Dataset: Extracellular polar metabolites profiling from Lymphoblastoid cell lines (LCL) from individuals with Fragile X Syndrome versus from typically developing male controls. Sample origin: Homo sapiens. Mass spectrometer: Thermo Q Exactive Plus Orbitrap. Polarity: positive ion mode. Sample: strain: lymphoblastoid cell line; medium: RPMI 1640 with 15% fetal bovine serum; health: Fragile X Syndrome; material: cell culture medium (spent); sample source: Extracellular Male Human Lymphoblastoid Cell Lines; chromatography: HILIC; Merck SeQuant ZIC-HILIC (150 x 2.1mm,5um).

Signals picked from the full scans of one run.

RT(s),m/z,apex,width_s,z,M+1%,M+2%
446,250.092,4.2e4,16,-,-,-
446,139.098,3.9e4,20,-,-,-
446,121.065,3.6e4,14,-,-,-
448,205.061,1.1e5,24,-,-,-
448,146.060,8.1e4,22,-,-,-
448,388.161,4.6e4,6,-,-,-
448,206.068,4.2e4,11,-,-,-
448,146.154,3.6e4,10,-,-,-
449,276.144,1.2e5,14,-,-,-
449,419.138,9.0e4,11,-,-,-
449,113.104,3.8e4,10,-,-,-
450,159.157,4.9e4,46,-,-,-
450,251.039,4.4e4,9,-,-,-
452,147.065,1.2e5,16,-,-,-
452,190.082,4.9e4,12,-,-,-
452,182.092,4.6e4,24,-,-,-
452,173.056,4.1e4,12,-,-,-
453,448.050,2.8e5,14,-,-,-
453,183.086,2.8e5,14,-,-,-
453,129.055,2.6e5,14,-,-,-
453,177.043,2.1e5,14,-,-,-
453,709.072,2.1e5,13,-,-,-
453,442.059,1.6e5,12,-,-,-
453,391.053,1.4e5,13,-,-,-
453,287.060,1.4e5,13,-,-,-
453,283.049,1.2e5,14,-,-,-
453,83.050,1.2e5,17,-,-,-
453,165.076,1.1e5,13,-,-,-
453,719.057,1.1e5,13,-,-,-
453,450.047,1.1e5,13,-,-,-
453,87.044,1.1e5,30,-,-,-
453,495.062,1.0e5,12,-,-,-
453,395.047,9.2e4,13,-,-,-
453,389.056,8.5e4,12,-,-,-
453,304.086,8.5e4,13,-,-,-
453,81.034,5.1e4,23,-,-,-
453,505.047,5.1e4,12,-,-,-
453,607.059,4.9e4,12,-,-,-
453,419.212,4.4e4,10,-,-,-
453,120.056,3.3e4,13,-,-,-
453,660.063,3.2e4,6,-,-,-
453,609.055,3.1e4,7,-,-,-
453,286.063,3.0e4,7,-,-,-
455,711.069,4.3e5,13,1,8,106
455,340.047,4.2e5,13,-,-,-
455,715.063,3.9e5,14,-,-,-
455,444.056,3.7e5,13,-,-,-
455,499.056,3.4e5,14,-,-,-
455,497.059,3.0e5,14,-,-,-
455,501.053,2.6e5,13,-,-,-
455,336.053,2.5e5,13,-,-,-
455,717.060,2.5e5,12,-,-,-
455,179.040,2.3e5,12,-,-,-
455,262.128,2.2e5,14,-,-,-
455,285.047,2.0e5,13,-,-,-
455,342.044,1.7e5,13,-,-,-
455,111.044,1.5e5,17,-,-,-
455,503.050,1.5e5,12,-,-,-
455,393.050,1.4e5,13,-,-,-
455,181.037,6.7e4,13,-,-,-
455,283.122,5.5e4,22,-,-,-
455,289.041,5.3e4,9,-,-,-
455,707.074,5.2e4,10,-,-,-
455,605.062,4.8e4,9,-,-,-
455,554.056,4.6e4,7,-,-,-
455,658.065,3.5e4,6,-,-,-
455,721.053,3.2e4,7,-,-,-
456,130.050,2.1e5,27,-,-,-
456,287.044,1.4e5,13,-,-,-
456,264.107,1.0e5,17,-,-,-
456,373.150,9.3e4,12,-,-,-
456,74.099,6.5e4,19,-,-,-
456,417.212,5.6e4,12,-,-,-
456,186.087,2.3e4,7,-,-,-
458,418.208,2.0e5,14,-,-,-
458,113.046,4.5e4,9,-,-,-
459,264.053,1.8e5,14,-,-,-
459,188.103,6.7e4,11,-,-,-
459,156.984,5.2e4,17,-,-,-
459,256.081,4.2e4,10,-,-,-
459,136.112,4.1e4,17,-,-,-
459,159.076,3.4e4,10,-,-,-
460,252.107,4.0e5,9,-,-,-
460,337.160,2.8e5,9,-,-,-
460,282.118,2.4e5,13,-,-,-
460,241.129,2.1e5,17,-,-,-
460,283.140,1.9e5,12,-,-,-
460,286.139,1.7e5,20,-,-,-
460,332.117,1.5e5,20,-,-,-
460,234.097,1.0e5,23,-,-,-
460,282.064,9.5e4,11,-,-,-
460,213.094,7.6e4,32,-,-,-
460,299.135,7.1e4,13,-,-,-
460,142.074,6.7e4,14,-,-,-
460,141.006,5.9e4,30,-,-,-
460,121.029,5.0e4,11,-,-,-
460,240.142,5.0e4,36,-,-,-
460,178.071,4.5e4,12,-,-,-
460,165.139,3.8e4,9,-,-,-
462,416.193,3.7e5,7,-,-,-
462,80.948,1.7e5,42,-,-,-
462,248.113,1.1e5,13,-,-,-
462,355.171,9.9e4,13,-,-,-
462,82.945,8.5e4,11,-,-,-
462,265.103,8.1e4,7,-,-,-
462,133.061,7.5e4,7,-,-,-
462,74.099,7.5e4,22,-,-,-
462,346.124,6.8e4,11,-,-,-
462,182.033,6.6e4,27,-,-,-
462,104.024,5.9e4,10,-,-,-
462,91.123,5.6e4,7,-,-,-
462,100.051,5.5e4,52,-,-,-
462,697.993,5.5e4,7,-,-,-
462,241.032,5.3e4,20,-,-,-
462,331.121,5.1e4,16,-,-,-
462,113.112,5.0e4,19,-,-,-
462,153.066,4.1e4,17,-,-,-
462,172.072,4.1e4,10,-,-,-
462,109.101,3.8e4,14,-,-,-
462,222.097,3.3e4,7,-,-,-
463,414.177,2.2e5,7,-,-,-
463,415.196,9.5e4,6,-,-,-
463,244.118,9.5e4,9,-,-,-
463,314.084,6.8e4,9,-,-,-
463,163.075,5.6e4,46,-,-,-
463,161.096,5.0e4,14,-,-,-
463,216.086,4.1e4,9,-,-,-
463,129.139,3.8e4,9,-,-,-
463,107.061,3.6e4,22,-,-,-
465,284.196,2.4e5,13,-,-,-
465,146.092,9.0e4,17,-,-,-
465,88.079,5.6e4,17,-,-,-
466,309.042,8.3e4,9,-,-,-
468,393.117,3.9e5,10,-,-,-
468,405.189,3.2e5,14,1,19,-
468,292.102,3.2e5,17,-,-,-
468,951.042,2.6e5,24,-,-,-
468,303.118,1.6e5,13,-,-,-
468,354.077,1.4e5,11,-,-,-
468,288.119,9.6e4,10,-,-,-
468,133.105,8.8e4,63,-,-,-
468,248.137,8.1e4,11,-,-,-
468,211.962,7.1e4,7,-,-,-
468,519.371,6.1e4,11,-,-,-
468,339.264,5.6e4,6,-,-,-
468,388.341,4.9e4,52,-,-,-
468,185.184,4.6e4,29,-,-,-
469,233.063,4.2e5,10,-,-,-
469,205.118,3.3e5,13,-,-,-
469,351.158,3.3e5,14,-,-,-
469,951.153,1.6e5,16,-,-,-
469,286.089,1.4e5,9,-,-,-
469,142.134,1.4e5,34,-,-,-
469,191.102,1.4e5,14,-,-,-
469,495.075,1.3e5,13,-,-,-
469,392.120,1.1e5,9,-,-,-
469,194.095,6.9e4,6,-,-,-
469,160.984,6.5e4,6,-,-,-
469,88.073,6.3e4,39,-,-,-
469,201.087,5.8e4,13,-,-,-
469,241.118,5.5e4,13,-,-,-
469,139.018,4.8e4,7,-,-,-
469,169.097,4.4e4,20,-,-,-
469,103.087,3.7e4,19,-,-,-
471,146.081,3.9e5,19,-,-,-
471,307.026,3.7e5,13,-,-,-
471,216.066,1.8e5,17,-,-,-
471,115.964,1.7e5,29,-,-,-
471,227.100,1.3e5,9,-,-,-
471,130.098,1.2e5,19,-,-,-
471,406.131,8.5e4,13,-,-,-
471,383.115,7.4e4,9,-,-,-
471,199.056,6.9e4,7,-,-,-
471,143.118,5.2e4,11,-,-,-
472,162.076,3.2e5,16,-,-,-
472,165.051,2.4e5,31,-,-,-
472,261.121,1.1e5,11,-,-,-
472,386.146,9.7e4,13,-,-,-
472,221.063,9.7e4,10,-,-,-
472,306.030,9.1e4,14,-,-,-
472,385.003,7.3e4,11,-,-,-
473,158.081,3.8e5,40,-,-,-
473,950.819,3.6e5,11,-,-,-
473,214.012,2.8e5,13,-,-,-
473,244.079,2.3e5,16,-,-,-
473,950.596,2.1e5,20,3,127,-
473,141.983,1.9e5,24,-,-,-
473,294.118,1.5e5,11,-,-,-
473,98.060,1.4e5,14,-,-,-
473,164.029,1.3e5,13,-,-,-
473,193.095,1.1e5,11,-,-,-
473,89.108,1.1e5,30,-,-,-
473,413.083,1.0e5,14,-,-,-
473,251.123,9.4e4,9,-,-,-
473,382.151,8.7e4,10,-,-,-
473,406.079,8.5e4,13,-,-,-
473,204.098,7.6e4,9,-,-,-
473,172.985,7.6e4,7,-,-,-
473,290.134,7.4e4,9,-,-,-
473,133.097,5.5e4,7,-,-,-
